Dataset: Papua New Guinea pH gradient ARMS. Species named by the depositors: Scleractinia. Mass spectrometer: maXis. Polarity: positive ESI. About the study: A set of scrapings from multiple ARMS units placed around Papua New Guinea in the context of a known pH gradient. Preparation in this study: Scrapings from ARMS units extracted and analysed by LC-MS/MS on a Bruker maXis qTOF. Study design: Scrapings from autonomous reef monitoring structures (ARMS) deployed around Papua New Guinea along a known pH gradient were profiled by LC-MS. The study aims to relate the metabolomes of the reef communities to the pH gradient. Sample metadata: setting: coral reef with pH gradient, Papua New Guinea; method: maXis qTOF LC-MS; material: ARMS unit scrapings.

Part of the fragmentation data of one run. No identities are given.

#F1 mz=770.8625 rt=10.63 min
150.1459:9 158.9936:24 192.1341:10 200.9793:13 226.9877:100 228.0013:12 251.1345:9 273.2975:10 362.9848:59 364.0019:12 430.9837:52 431.9884:12 432.9861:11 517.4857:10 617.4595:9 634.9813:15 767.7031:10 768.6992:13

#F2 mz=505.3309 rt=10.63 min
107.9813:6 158.9974:7 184.9170:6 221.1837:6 254.9084:6 261.1813:7 301.2710:7 305.2276:6 333.1785:6 437.4061:100 438.4099:22 438.4823:8 439.4096:13 445.4127:9 446.3907:6 486.4393:6 488.4607:6 503.5628:6

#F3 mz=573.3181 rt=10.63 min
133.1260:22 158.9910:16 162.0791:19 175.1806:16 196.1024:16 226.9823:25 233.9553:14 242.1915:18 287.1704:18 316.2571:16 337.3440:17 432.3274:16 437.4097:100 438.4151:22 509.3095:15 570.5771:93 571.4541:16 571.5823:43

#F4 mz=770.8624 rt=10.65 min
158.9879:17 221.2262:6 226.9858:100 229.0052:6 263.1610:6 294.9847:28 295.9877:6 325.1878:6 362.9816:60 363.9872:9 430.9786:44 495.6530:6 498.9781:9 566.9733:6 568.9723:6 605.3917:6 659.6510:6 767.7135:6

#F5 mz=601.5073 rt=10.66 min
146.1221:22 158.9885:43 181.0707:25 200.9811:49 203.0965:25 207.2073:23 226.9857:100 227.1406:22 227.9846:28 297.2659:21 299.2423:23 333.9862:25 343.2761:21 417.9076:25 487.5475:24 599.4234:28 599.5811:47 599.6219:23

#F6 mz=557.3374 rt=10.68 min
96.9893:21 107.0817:15 123.1063:17 209.1102:100 216.9184:26 217.1158:16 225.0921:19 226.9484:24 227.0915:20 293.2021:22 314.2079:16 318.2993:17 338.2631:17 434.8893:16 446.2053:21 510.2831:16 524.5429:16 555.4320:24

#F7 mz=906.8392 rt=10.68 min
157.0615:15 158.9629:12 226.9488:52 240.1846:12 294.9380:12 333.0018:12 362.9214:52 385.2170:12 428.2535:13 430.9085:100 469.9244:13 495.5639:14 498.9015:73 566.8862:38 634.8663:16 634.9483:13 655.4210:20 903.7057:18

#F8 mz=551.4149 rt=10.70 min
121.0990:58 157.1021:38 158.9639:82 200.9490:63 201.9571:40 226.9481:100 227.9463:43 263.1906:38 265.9532:66 270.3090:42 321.1261:39 326.2284:49 348.2420:45 377.1521:54 380.2815:42 439.3100:45 549.3965:68 549.4861:45

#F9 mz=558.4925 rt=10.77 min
121.1000:3 158.9611:4 172.9605:3 200.9540:6 209.1174:3 216.9221:6 219.9488:3 227.9572:3 270.2752:4 284.2825:4 314.1836:4 406.3633:3 434.9014:6 491.3083:3 519.2571:4 540.4623:4 556.4882:3 558.4891:100

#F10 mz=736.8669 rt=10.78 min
226.9494:100 289.1588:16 294.9398:40 362.9271:37 409.0758:15 419.0258:16 430.9134:56 462.8814:16 498.8968:15 498.9128:20 509.3458:16 535.3066:19 561.3325:23 634.8738:19 647.1403:17 667.5140:21 734.5967:23 734.7046:15

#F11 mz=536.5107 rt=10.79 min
119.0868:6 129.9863:6 133.1009:4 135.1144:5 158.9652:5 177.1635:4 226.9489:5 250.2506:5 262.2518:100 263.2556:29 265.9571:8 280.2621:12

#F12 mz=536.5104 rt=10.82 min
94.0666:7 107.0847:7 119.0843:16 129.9897:13 150.1274:7 158.9620:12 221.2216:7 222.9776:8 234.2278:8 250.2516:18 257.2650:7 262.2521:100 263.2560:25 265.9605:11 280.2647:22 281.2716:7 502.3517:7 534.4488:8

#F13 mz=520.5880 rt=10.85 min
158.9635:11 200.9488:8 222.2227:8 223.0779:8 226.9499:10 230.9238:11 250.2550:9 252.2686:12 264.2644:17 265.9585:14 268.2548:8 276.2012:9 336.9263:11 401.3407:10 452.3560:8 518.2541:16 518.5730:13 520.5831:100

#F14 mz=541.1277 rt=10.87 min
107.0904:17 129.9852:24 132.9913:27 147.0821:12 150.1268:11 157.0970:13 199.1471:12 200.9506:100 201.9571:13 230.9216:13 282.1265:11 282.3204:11 323.3160:11 431.3042:11 499.3788:12 538.5796:14 539.5836:17 541.1232:74

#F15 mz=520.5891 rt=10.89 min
134.9981:56 158.9601:100 161.0178:52 162.9352:60 173.0221:45 200.9483:79 226.9500:81 229.1321:48 269.8777:54 316.2061:50 387.1631:45 389.8502:53 452.3542:89 478.4125:46 480.5305:45 517.2556:61 518.2662:81 518.5600:50

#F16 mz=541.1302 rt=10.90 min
129.9842:20 182.0937:12 197.9697:13 200.9509:100 202.9656:17 225.1638:16 226.9547:12 244.9469:14 246.1351:16 264.1767:13 265.9977:15 272.0300:14 336.9194:13 388.3231:13 498.2641:12 502.4835:18 502.5425:12 539.5985:14

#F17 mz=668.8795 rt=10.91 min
130.1589:15 150.1250:19 158.9640:14 165.0901:20 226.9491:100 230.9286:16 346.1961:15 362.9299:31 363.9254:21 395.2134:14 430.9193:28 498.9014:18 502.8781:15 566.8763:18 566.9055:35 639.4998:18 665.4719:14 665.5124:20

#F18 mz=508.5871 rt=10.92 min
181.1258:10 200.2053:6 242.2760:7 243.9299:8 246.9012:9 264.2548:8 277.1024:8 297.1377:7 310.1980:9 320.8634:7 373.1637:7 441.1949:8 445.2297:11 469.3889:10 506.3653:7 506.4190:10 506.5657:18 508.5801:100

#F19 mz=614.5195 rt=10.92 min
123.1192:13 136.1152:17 175.1468:14 197.9784:11 207.9553:11 216.9328:11 226.9518:14 228.1975:13 302.9118:12 311.2379:14 313.2726:18 335.2344:11 343.2236:11 359.0254:14 386.0368:13 581.9133:12 611.3359:12 614.5135:100

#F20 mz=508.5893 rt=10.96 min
129.9823:4 158.9629:7 163.0785:5 172.9629:5 197.9764:6 200.9410:5 226.9520:8 230.9294:4 240.9220:4 258.2757:4 270.3208:5 272.3271:5 286.3127:4 371.1626:4 423.2730:5 451.3456:5 506.5630:7 508.5846:100

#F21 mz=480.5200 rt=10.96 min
129.9891:4 197.0701:6 212.9712:5 229.2359:5 239.2444:4 240.2675:4 256.2606:9 281.1634:5 325.3256:5 343.1344:6 343.2118:4 349.1662:5 379.2953:5 414.2846:5 425.2571:4 433.2855:4 478.3848:5 480.5167:100

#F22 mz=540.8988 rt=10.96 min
129.9858:24 135.0035:36 139.1533:20 158.9623:20 174.9447:16 200.9543:100 203.1369:19 226.9439:15 242.1902:16 267.2244:20 301.1352:15 316.9055:14 370.8198:18 430.1964:16 452.3398:16 502.5007:29 514.0724:15 538.8714:26

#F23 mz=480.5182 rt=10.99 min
113.1290:41 118.0586:67 145.1022:51 157.1766:70 216.9255:66 228.2253:100 238.8914:68 240.2746:48 242.2870:47 256.2632:86 257.2636:64 279.1521:42 292.9689:58 326.3500:53 425.2778:40 437.1843:51 439.3425:41 478.7809:59

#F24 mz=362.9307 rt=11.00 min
90.9910:57 158.9889:100 159.1610:19 159.9907:24 160.8175:13 226.9912:38 230.0934:22 233.1163:11 234.1629:22 238.1974:22 275.1967:22 319.2144:19 361.2869:19

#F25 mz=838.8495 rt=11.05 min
151.1812:7 227.0284:62 295.0381:16 313.0817:6 363.0526:52 364.0536:11 389.3611:6 413.4788:6 431.0614:100 432.0677:14 492.5004:6 499.0717:25 500.0699:6 567.0836:17 635.1179:15 689.1282:6 700.7194:7 838.8591:6

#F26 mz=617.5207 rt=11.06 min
95.1156:68 136.1554:73 159.0168:69 183.1794:68 187.2155:68 204.1667:81 253.2417:74 264.2849:75 265.0167:62 266.0523:65 334.1864:70 335.2849:65 421.3562:69 501.4954:68 524.4095:69 614.7318:100 615.7033:81 615.7499:94

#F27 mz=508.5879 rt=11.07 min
167.0364:55 226.9877:100 265.9984:47 285.1695:67 305.2302:59 333.2249:56 373.1623:49 391.9168:52 399.2522:53 439.4304:75 440.4388:53 441.4502:53 451.3197:51 466.4726:71 506.1609:59 506.3356:60 506.6671:100 508.5810:72

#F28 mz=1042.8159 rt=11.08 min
150.1507:15 158.9854:15 226.9893:100 338.9793:15 362.9902:47 377.3959:14 378.9635:14 430.9860:36 498.9933:47 566.9932:42 634.9871:50 651.0005:17 702.9760:39 706.0759:16 770.9862:40 777.6819:25 882.8063:14 908.9763:14

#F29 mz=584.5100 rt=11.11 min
95.1026:31 107.9882:31 119.1065:26 123.1374:30 149.1544:25 151.1348:34 158.9896:28 200.9889:31 202.1645:36 226.9898:100 229.0003:26 235.1851:29 243.9820:26 273.2596:31 307.2845:27 312.3679:29 566.6383:26 582.4772:34

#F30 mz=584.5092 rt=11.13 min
121.1406:33 161.1891:34 163.0011:47 165.1580:40 175.2090:36 199.2072:42 204.2536:34 212.1315:40 227.0264:100 228.0337:37 238.2452:34 244.0231:62 251.0150:39 266.0513:34 312.0275:37 363.0711:37 581.5237:52 581.6296:33

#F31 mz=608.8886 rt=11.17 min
135.0421:17 150.1788:18 201.0195:100 209.1075:22 227.0290:34 266.0572:21 325.3209:15 337.0419:97 364.0730:20 405.0508:41 499.0804:20 579.0862:16 580.7064:17 605.4646:20 605.7303:16 606.6930:17 606.7487:57 606.9124:17

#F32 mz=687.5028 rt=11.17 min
159.0174:61 172.1821:32 200.7700:34 227.0279:100 231.0120:33 240.0405:33 244.0135:34 280.1881:40 303.0850:33 337.0436:33 367.0301:32 383.3825:46 528.1017:37 584.5886:31 684.7412:46 684.7920:36 685.6722:86 685.8220:41

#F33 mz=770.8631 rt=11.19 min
48.9204:4 130.0301:4 159.0155:8 227.0270:100 295.0386:23 351.2120:5 363.0473:67 364.0512:11 431.0582:34 499.0679:9 502.2797:4 567.0754:5 767.9008:4

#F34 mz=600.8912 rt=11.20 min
150.1755:14 177.2271:16 201.2344:16 213.2338:15 227.0258:100 245.2542:17 327.3326:17 363.0453:75 365.0474:14 395.0140:15 431.0609:31 433.0692:14 435.0556:14 479.4850:17 499.0609:22 530.6494:14 567.0781:18 598.4431:22

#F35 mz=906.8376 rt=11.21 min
159.0166:17 207.2020:10 227.0266:68 228.2703:10 295.0413:12 363.0497:65 364.0523:26 431.0579:100 432.0622:10 499.0717:50 500.0720:15 501.0980:10 567.0850:51 629.4481:13 635.0884:39 703.1012:14 771.0919:16 901.9919:11

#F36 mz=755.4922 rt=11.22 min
130.0278:14 159.0149:15 201.0197:34 227.0255:29 337.0452:17 350.0191:15 351.0552:15 363.0505:23 385.0368:15 431.0582:21 520.5593:13 667.0499:16 687.7270:100 688.0450:15 688.7272:85 688.8127:13 753.7246:13 753.8467:19

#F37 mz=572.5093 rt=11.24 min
107.9887:32 109.1188:42 121.1226:37 130.0135:34 158.9903:81 197.1175:39 226.9864:100 265.2172:43 276.1838:45 303.2381:38 313.2635:38 336.9931:31 362.9830:38 371.2239:41 444.4211:31 505.4234:37 540.9145:40 569.4826:36

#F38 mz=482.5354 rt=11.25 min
123.0380:59 128.9761:51 130.0055:49 173.0106:37 175.0560:51 198.0036:68 200.9879:71 211.1291:70 226.9870:58 230.1073:100 264.9774:48 286.3545:51 415.1371:35 437.3707:49 442.2461:37 450.3065:43 479.3763:47 479.6727:34

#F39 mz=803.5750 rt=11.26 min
158.9696:52 226.9612:87 294.9533:22 333.9807:20 362.9449:66 399.2557:21 422.3516:20 430.9401:100 498.1081:22 498.9314:41 499.9310:25 566.9146:66 634.9100:22 642.6592:20 668.5425:21 704.8858:19 770.8895:22 801.6530:28

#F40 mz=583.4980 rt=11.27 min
95.0933:37 119.0946:42 129.9952:37 157.1106:33 158.9725:100 173.1386:40 174.9450:34 177.1738:37 178.1793:35 183.1225:39 197.1324:34 226.9609:75 253.1352:43 302.2174:35 326.2317:34 326.9186:35 327.2714:34 581.4722:34

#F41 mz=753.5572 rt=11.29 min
135.0255:37 160.9839:37 226.9799:100 237.1740:34 267.9946:39 271.1547:39 362.9715:60 367.2885:34 391.3226:43 393.3529:35 450.2922:34 616.6053:45 682.6712:43 688.5839:43 707.6147:37 709.4666:41 710.4855:40 711.4684:39

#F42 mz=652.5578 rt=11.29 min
107.9843:12 130.0127:13 158.9861:24 165.1648:15 203.0155:12 226.9794:100 228.9762:13 243.9728:26 244.9767:12 268.0077:13 290.6937:14 295.0502:16 312.0507:12 316.1814:12 463.2832:13 586.5126:12 647.5369:13 650.5516:12

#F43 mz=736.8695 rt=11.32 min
158.9979:38 226.9983:100 228.0050:19 294.9973:18 362.9970:45 407.1068:15 431.0020:40 437.2888:17 461.9768:19 560.6268:16 602.4542:17 634.9904:23 667.6707:16 667.7414:20 669.6937:30 702.9962:31 733.7421:18 734.8297:16

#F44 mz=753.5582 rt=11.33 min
159.0064:35 183.0894:30 227.0170:100 328.2852:32 347.0733:28 351.2987:31 353.3873:30 363.0377:66 381.4134:30 396.0037:27 448.0289:31 462.9993:28 552.3551:32 684.6254:29 685.8007:27 711.5797:50 744.9572:29 751.7105:31

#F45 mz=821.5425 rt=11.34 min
227.0160:28 276.9990:15 295.0270:15 301.3719:19 334.0483:15 363.0304:13 431.0488:22 432.0375:14 463.0378:14 499.0490:14 508.3089:13 567.0589:14 619.6361:13 652.0372:16 738.5602:13 753.7738:100 754.7734:28 755.7778:14

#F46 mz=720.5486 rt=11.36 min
135.1022:16 158.9905:29 200.9976:16 226.9873:58 242.9648:19 244.9671:20 266.0055:28 294.9881:16 362.9893:19 379.9825:26 465.4449:28 465.5135:16 530.9551:17 586.6160:16 652.6609:100 674.6448:22 717.7120:18 718.7745:19

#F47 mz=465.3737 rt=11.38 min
150.1573:42 158.9905:57 166.0840:41 177.0054:45 190.9303:33 193.1285:23 226.9880:100 241.7243:43 244.3058:31 251.1222:32 253.3160:35 298.9634:31 376.2851:25 395.2635:27 395.3426:31 426.1931:34 450.5233:31 463.4022:35

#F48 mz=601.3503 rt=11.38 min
95.0975:10 115.0033:9 158.9903:27 159.9976:12 173.1630:12 175.1725:9 226.9886:100 287.2857:10 307.2904:11 362.9864:9 396.3128:10 451.3898:10 465.4493:52 466.4489:18 466.4910:9 467.4643:11 560.5898:14 564.5411:9

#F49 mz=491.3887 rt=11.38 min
109.1254:50 158.9931:43 162.9720:37 172.0791:31 218.9575:43 226.9873:100 230.9724:51 231.9596:28 259.1079:48 268.2477:55 287.1845:32 288.8499:39 300.9697:39 315.3430:34 345.3282:43 415.2845:31 434.4010:39 484.8932:27

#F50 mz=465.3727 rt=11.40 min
107.1225:48 117.0391:100 123.9827:73 142.0890:94 159.0155:71 159.0956:33 173.1125:67 191.1347:77 227.0305:95 228.0278:77 311.9649:79 339.2977:50 353.4075:48 398.3749:24 435.3371:47

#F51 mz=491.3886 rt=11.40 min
141.0185:86 159.0177:94 172.1161:100 172.1709:71 217.0066:43 218.9933:41 227.0339:71 262.9552:77 279.2457:86 283.9186:55 299.0234:75 303.2616:97 309.2076:93 309.3126:64 319.2318:42 424.9503:61 434.3866:71 489.4651:51

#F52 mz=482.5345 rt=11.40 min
123.0823:71 133.9772:94 159.0177:60 201.0174:89 227.0309:98 254.7727:73 278.2420:65 299.0232:60 301.2855:89 361.3020:65 413.4171:70 420.4200:75 439.5128:95 464.6762:89 465.6822:75 479.9248:65 480.7085:73 480.7429:100

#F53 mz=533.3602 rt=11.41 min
131.1378:17 137.1789:22 147.1676:27 159.0188:31 169.1605:22 175.2079:23 183.1826:21 187.2115:27 197.2031:38 201.2322:22 221.2082:22 223.2259:22 227.0308:48 238.2582:17 444.5439:27 465.5316:100 466.5363:35 531.5721:26

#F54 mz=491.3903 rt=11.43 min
135.0435:67 147.0886:94 201.0145:89 216.9988:55 217.1528:73 218.1101:70 219.9986:76 227.1295:86 231.0068:100 285.1773:68 316.2578:61 359.3856:56 421.3789:59 431.5196:65 433.3990:61 488.4386:59 489.4504:52 489.4968:79

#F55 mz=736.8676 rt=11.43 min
159.0175:36 161.0672:18 227.0273:100 271.0732:17 327.0135:14 329.0035:18 349.3063:13 363.0507:22 431.0667:42 465.5328:26 466.5222:19 474.5405:16 482.1548:14 499.0726:21 563.6472:19 598.6928:14 599.7295:14 666.7892:15

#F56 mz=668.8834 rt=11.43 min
159.0204:48 161.0192:15 211.2188:15 227.0290:100 228.0334:29 295.0448:33 297.0467:16 329.3755:15 363.0557:86 367.0296:17 404.3680:18 431.0712:36 465.5336:43 466.5327:30 536.6307:17 567.0975:16 598.7299:84 599.7354:30

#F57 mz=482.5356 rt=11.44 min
198.0462:85 201.0257:100 227.0293:100 240.8050:47 241.0645:56 241.8099:85 251.1851:47 251.2167:55 277.2894:56 282.2235:41 371.3208:55 399.2766:45 423.3712:50 464.6848:95 466.7115:65 468.2006:56 474.7444:76 480.7201:58

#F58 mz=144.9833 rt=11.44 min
103.9923:55 104.9938:14 105.9873:27 122.0074:100 124.0067:70 128.1067:22 132.0047:42 134.0052:34

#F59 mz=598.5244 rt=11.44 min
123.1562:8 136.1631:11 159.0176:29 201.0280:8 207.1665:8 216.9928:8 227.0280:100 281.0522:9 295.0409:9 296.0470:10 353.0040:8 354.3591:9 363.0481:8 431.0614:23 465.5261:16 529.6361:10 596.5959:8 596.7983:16

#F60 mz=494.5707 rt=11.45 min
149.0081:68 151.9234:49 159.0171:100 227.0268:47 252.2191:51 272.9918:39 295.0341:57 339.3239:36 357.2615:38 361.1436:43 379.3779:45 380.3905:43 388.3006:44 388.4497:50 425.3773:46 427.5066:50 492.5511:99 492.7380:61

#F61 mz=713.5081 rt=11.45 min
159.0201:100 227.0297:98 253.2286:42 266.0508:46 295.0403:40 312.0359:45 337.0440:47 363.0428:61 366.8438:53 375.0596:42 402.0786:40 414.2514:41 437.4996:40 446.4760:48 448.0546:56 578.6226:47 646.6458:40 646.6801:43

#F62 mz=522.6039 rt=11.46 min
125.0989:39 175.0254:24 195.1273:29 201.0186:26 229.1090:32 235.1929:32 318.0385:31 341.2627:30 355.3078:34 389.3064:30 421.3472:40 456.3170:32 466.5275:27 520.4910:27 520.6046:23 520.7623:100 520.8680:30 521.0634:24

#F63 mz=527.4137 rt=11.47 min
159.0180:83 201.0205:53 206.2212:45 216.9986:100 227.0258:90 228.0246:53 231.1099:47 233.1160:60 283.2677:40 298.3654:46 345.2657:42 389.2997:55 391.3008:67 393.4370:46 461.3205:58 496.0020:53 524.7748:43 525.6403:50

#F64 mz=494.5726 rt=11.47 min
151.1802:42 159.0169:45 182.1451:46 201.0149:42 227.0270:58 252.2243:37 281.2311:33 291.9840:31 353.0135:43 388.2910:52 390.4434:41 428.5032:40 447.5428:30 491.5038:34 491.5523:38 492.4574:39 492.4972:45 492.5516:100

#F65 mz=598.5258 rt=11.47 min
105.1116:16 130.0328:19 148.0758:17 159.0170:76 201.0162:18 216.9948:48 227.0267:100 243.2919:19 289.1948:20 295.0325:28 329.0032:22 337.3598:17 363.0552:39 376.0646:17 527.5880:18 571.0509:16 593.5438:18 596.2383:22

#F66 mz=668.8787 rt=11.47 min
135.0442:19 150.1776:30 159.0188:18 201.0233:18 227.0279:83 295.0352:17 312.0274:19 363.0518:40 363.1002:22 364.0415:20 431.0571:77 484.0303:18 515.0308:22 567.0833:36 598.7153:29 602.5687:25 635.0944:100 644.6352:24

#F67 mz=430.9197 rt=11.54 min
91.0062:10 123.0812:6 150.1791:5 158.9787:7 159.0179:100 161.0225:12 164.9518:7 165.0285:7 181.0972:6 206.1879:6 227.0272:45 228.0250:5 229.0278:7 233.1136:12 233.1430:5 250.1339:7 387.3051:6 393.4324:6

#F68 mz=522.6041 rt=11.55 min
91.0066:38 149.1880:77 150.1840:42 171.1783:33 201.0184:100 211.1016:33 227.0286:31 227.1069:32 267.0552:39 321.2487:32 364.0395:41 388.2144:38 388.3125:32 391.2993:38 405.3624:39 455.3227:85 516.9053:34 520.7573:79

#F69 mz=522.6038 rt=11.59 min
130.0265:31 159.0157:44 185.0398:30 201.0208:29 227.0267:45 301.3170:34 320.1112:29 338.2758:35 345.2823:35 387.2912:34 389.3035:31 436.6504:28 457.3124:29 457.4058:30 475.5215:32 520.4589:34 520.7599:100 520.8370:28

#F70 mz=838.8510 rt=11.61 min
158.9889:8 165.1564:5 226.9890:71 292.0309:5 294.9912:19 296.0007:5 362.9897:61 363.9958:8 430.9900:100 431.9933:6 432.9944:6 498.9886:23 566.9893:23 634.9825:6 651.6476:5 651.9982:5 771.0182:8 835.7802:5

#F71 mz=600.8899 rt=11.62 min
151.1381:10 158.9898:21 226.9899:100 227.9883:17 244.2492:12 261.2229:11 281.2380:11 294.9901:10 336.9821:11 362.9871:45 429.4238:11 429.9560:10 430.9874:30 451.3845:11 586.5660:10 598.3626:11 598.6221:12 599.0396:13

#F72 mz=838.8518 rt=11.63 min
147.0355:8 158.9896:17 226.9897:67 228.9882:6 294.9918:16 323.2511:6 362.9884:61 363.9872:7 430.9875:100 431.9957:18 432.9829:9 459.2275:7 498.9845:35 499.9839:7 566.9908:21 586.6175:6 634.9987:6 702.9890:20

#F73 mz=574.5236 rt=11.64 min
105.0858:54 130.0139:95 158.9904:99 216.9642:47 226.9885:100 243.9692:47 301.2763:55 302.2714:44 362.9748:43 363.0051:44 378.9908:51 420.2986:45 422.2596:43 464.2358:51 500.2185:40 545.5479:47 547.2554:54 572.6320:53

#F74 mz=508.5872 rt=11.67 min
159.0191:100 160.0247:59 175.0126:41 193.1447:75 198.0442:49 227.0224:92 230.9995:74 238.9878:67 262.7436:78 302.3242:49 345.2833:80 371.2613:47 379.9411:44 383.0242:44 420.9967:52 447.5037:54 505.6944:43 506.4627:60
